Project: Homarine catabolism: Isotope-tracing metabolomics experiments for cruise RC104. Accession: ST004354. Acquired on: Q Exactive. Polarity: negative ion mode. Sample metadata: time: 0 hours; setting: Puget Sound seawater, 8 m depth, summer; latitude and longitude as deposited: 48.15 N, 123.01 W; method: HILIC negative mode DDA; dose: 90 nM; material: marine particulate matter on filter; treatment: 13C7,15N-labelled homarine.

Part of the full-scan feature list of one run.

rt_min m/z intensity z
14.44 121.0282 2.1e4 -
14.44 152.9825 1.9e4 -
14.46 216.9805 8.6e4 -
14.46 336.8336 6.8e4 -
14.46 176.9316 6.3e4 -
14.48 158.0073 7.1e4 -
14.50 115.0752 8.6e4 -
14.50 133.0508 6.8e4 -
14.52 97.0393 6.5e4 -
14.53 272.8542 6.2e4 -
14.55 211.2790 6.9e4 -
14.75 194.9769 8.4e4 -
14.82 156.9383 8.6e4 -
14.83 256.8766 8.1e4 -
14.87 157.1224 6.2e4 -
14.90 133.0508 8.0e4 -
14.90 118.0398 7.8e4 -
14.90 123.7168 4.5e4 -
14.94 212.8743 6.3e4 -
14.94 211.2779 5.2e4 -
14.97 141.0004 7.8e4 -
14.97 92.0493 3.6e4 -
14.98 154.9052 3.8e4 -
14.98 283.6313 3.1e4 -
14.98 146.0237 2.8e4 -
14.98 61.0055 2.7e4 -
15.00 68.0129 8.1e4 -
15.02 354.0612 2.2e4 -
15.04 210.9075 5.9e4 -
15.04 216.0884 1.6e4 -
15.06 92.9586 2.6e4 -
15.06 143.9778 1.9e4 -
15.08 88.9867 6.7e4 -
15.08 66.0085 3.5e4 -
15.08 162.0663 3.4e4 -
15.08 198.0779 2.2e4 -
15.10 176.9317 6.1e4 -
15.12 196.9276 3.5e4 -
15.12 128.9668 3.2e4 -
15.12 212.2366 2.2e4 -
15.14 254.9185 2.7e4 -
15.14 132.8667 2.0e4 -
15.16 61.0008 7.9e4 -
15.16 252.9209 4.6e4 -
15.16 268.8986 2.5e4 -
15.16 253.9216 2.1e4 -
15.16 88.0027 1.5e4 -
15.16 296.8690 1.4e4 -
15.16 156.0557 1.4e4 -
15.18 114.0184 2.4e4 -
15.18 165.0772 1.8e4 -
15.18 176.0821 1.2e4 -
15.21 61.0167 5.5e4 -
15.21 234.9227 2.6e4 -
15.21 114.9005 1.5e4 -
15.21 292.9135 1.3e4 -
15.21 157.0107 1.2e4 -
15.21 184.0066 1.2e4 -
15.23 212.0176 3.4e4 -
15.25 155.9993 3.5e4 -
15.25 189.0774 3.5e4 -
15.25 93.0081 3.1e4 -
15.25 116.0241 2.7e4 -
15.25 117.0194 2.6e4 -
15.25 146.0349 2.5e4 -
15.25 89.0132 2.2e4 -
15.25 151.0503 1.5e4 -
15.25 201.0772 1.5e4 -
15.25 92.0322 1.4e4 -
15.25 135.0665 1.3e4 -
15.27 125.8989 1.3e4 -
15.27 96.9104 1.3e4 -
15.30 121.0282 2.8e4 -
15.30 98.9477 2.3e4 -
15.32 208.9492 2.1e4 -
15.34 141.0003 6.7e4 -
15.34 90.9323 1.1e4 -
15.36 151.0615 1.1e4 -
15.38 61.1150 7.1e4 -
15.38 211.2793 4.8e4 -
15.40 61.0011 4.9e4 -
15.40 121.0282 2.2e4 -
15.40 165.0184 1.4e4 -
15.43 87.0185 1.4e4 -
15.45 93.0082 5.7e4 -
15.45 90.0084 5.0e4 -
15.45 147.0666 4.8e4 -
15.45 121.0395 4.8e4 -
15.45 125.0345 4.7e4 -
15.45 144.0557 3.7e4 -
15.45 198.0780 3.1e4 -
15.45 116.0241 3.0e4 -
15.45 119.0239 3.0e4 -
15.45 160.0507 2.7e4 -
15.45 139.0502 2.6e4 -
15.45 119.0603 2.0e4 -
15.45 161.0823 1.9e4 -
15.45 69.0081 1.6e4 -
15.45 92.9743 1.4e4 -
15.45 301.9247 1.4e4 -
